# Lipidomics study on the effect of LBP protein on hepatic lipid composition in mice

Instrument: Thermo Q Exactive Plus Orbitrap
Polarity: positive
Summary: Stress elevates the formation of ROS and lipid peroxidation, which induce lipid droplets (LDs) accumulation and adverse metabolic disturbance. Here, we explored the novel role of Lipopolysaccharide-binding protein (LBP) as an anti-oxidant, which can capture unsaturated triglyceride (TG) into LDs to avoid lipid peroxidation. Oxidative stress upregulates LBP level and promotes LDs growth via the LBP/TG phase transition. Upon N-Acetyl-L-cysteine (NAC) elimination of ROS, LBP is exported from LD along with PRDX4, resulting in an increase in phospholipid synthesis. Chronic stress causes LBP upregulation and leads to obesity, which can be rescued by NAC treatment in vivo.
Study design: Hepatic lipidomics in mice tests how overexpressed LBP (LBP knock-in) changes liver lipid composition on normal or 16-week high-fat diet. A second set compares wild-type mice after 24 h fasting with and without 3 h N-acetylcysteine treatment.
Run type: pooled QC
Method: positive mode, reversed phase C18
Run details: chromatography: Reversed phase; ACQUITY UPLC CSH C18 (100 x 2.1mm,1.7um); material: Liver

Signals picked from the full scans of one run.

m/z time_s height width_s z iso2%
1506.8982 678 2.0e6 7 1 41
600.5066 678 9.4e5 17 - -
900.7982 679 1.5e7 5 1 -
792.5518 679 1.3e7 5 1 29
898.7823 679 1.2e7 5 1 -
684.5548 679 1.0e7 5 1 -
902.8129 679 9.9e6 5 1 -
848.7672 679 9.7e6 5 1 -
658.5391 679 8.3e6 5 1 -
635.5437 679 7.2e6 5 - -
896.7670 679 6.9e6 5 1 -
846.7518 679 4.7e6 6 1 -
922.7829 679 4.5e6 5 1 -
924.7975 679 4.1e6 5 1 -
870.7525 679 3.9e6 5 - -
682.5396 679 3.6e6 5 1 -
926.8130 679 3.6e6 5 1 -
745.5565 679 3.6e6 5 - -
746.6045 679 3.6e6 8 1 -
735.5707 679 3.6e6 5 - -
676.5289 679 2.8e6 6 1 -
920.7667 679 2.7e6 3 - -
837.6177 679 2.6e6 8 - -
928.8292 679 2.6e6 5 - -
764.5725 679 2.2e6 39 - -
740.5206 679 1.9e6 12 1 -
538.5184 679 1.6e6 5 - -
950.8138 679 1.6e6 3 - -
639.4956 679 1.6e6 18 - -
716.5220 679 1.5e6 10 - -
608.5238 679 1.4e6 10 - -
742.5355 679 1.3e6 6 - -
1146.7722 679 1.2e6 6 - -
767.5389 679 1.2e6 10 - -
756.5503 679 1.2e6 13 - -
632.5250 679 1.1e6 19 - -
833.5847 679 1.0e6 20 - -
269.2255 679 9.8e5 9 - -
659.4998 679 9.8e5 4 - -
496.3388 679 9.0e5 9 - -
771.5676 679 8.7e5 15 - -
720.5873 679 8.5e5 11 - -
831.6924 680 1.7e7 6 1 13
776.6143 680 1.1e7 8 1 -
808.6632 680 8.0e6 7 1 16
818.6400 680 2.1e6 9 1 -
830.6460 680 2.1e6 7 1 -
790.6556 680 1.2e6 4 1 -
200.1644 680 9.7e5 6 - -
644.5965 681 1.6e7 5 1 11
813.6815 681 1.3e7 6 1 16
821.6483 681 1.0e7 6 - -
626.5867 681 5.1e6 5 1 13
666.5775 681 4.5e6 5 1 -
736.6076 681 2.3e6 6 1 92
864.6444 681 1.8e6 6 1 -
990.7448 681 1.7e6 6 1 -
900.6825 681 1.0e6 5 - -
853.6763 681 8.7e5 6 1 -
772.6201 682 2.1e6 10 - -
932.7017 682 2.1e6 6 1 -
599.5027 682 1.9e6 33 - -
780.5506 682 1.3e6 27 1 -
1286.0443 682 1.1e6 12 - -
827.6591 682 1.0e6 7 - -
805.6772 683 1.5e7 7 1 13
648.5555 683 1.3e7 5 1 10
645.5443 683 9.7e6 5 1 11
795.6340 683 9.0e6 6 1 19
690.6021 683 7.6e6 5 1 14
683.5006 683 6.6e6 7 1 14
653.5110 683 2.6e6 7 1 -
363.2882 683 2.5e6 7 1 -
840.6456 684 8.2e6 8 1 19
830.6045 684 6.2e6 5 1 -
674.5710 684 4.6e6 8 1 23
603.4953 684 3.3e6 6 1 -
598.5404 684 3.2e6 6 1 -
1265.8420 684 1.1e6 4 1 -
690.5673 684 1.1e6 5 1 -
679.5268 684 9.6e5 8 1 -
822.6348 686 1.2e7 6 1 -
878.6607 686 8.6e5 6 1 -
644.5610 687 4.9e6 6 - -
627.5344 687 3.6e6 10 1 11
826.5706 687 1.6e6 7 1 -
866.6615 688 1.1e7 7 1 19
852.6443 688 2.0e6 6 - -
649.5170 688 1.4e6 5 1 -
829.6824 688 1.2e6 9 1 -
1175.8120 688 1.2e6 5 1 -
668.6546 688 1.1e6 5 - -
700.5877 688 1.1e6 7 1 -
1197.7951 688 8.9e5 5 1 -
658.5760 688 8.5e5 7 1 -
629.5113 689 6.8e6 7 1 -
825.6849 689 3.8e6 6 1 -
670.5764 689 3.2e6 6 1 -
653.5499 689 1.8e6 5 1 -
802.5694 689 1.8e6 6 1 -
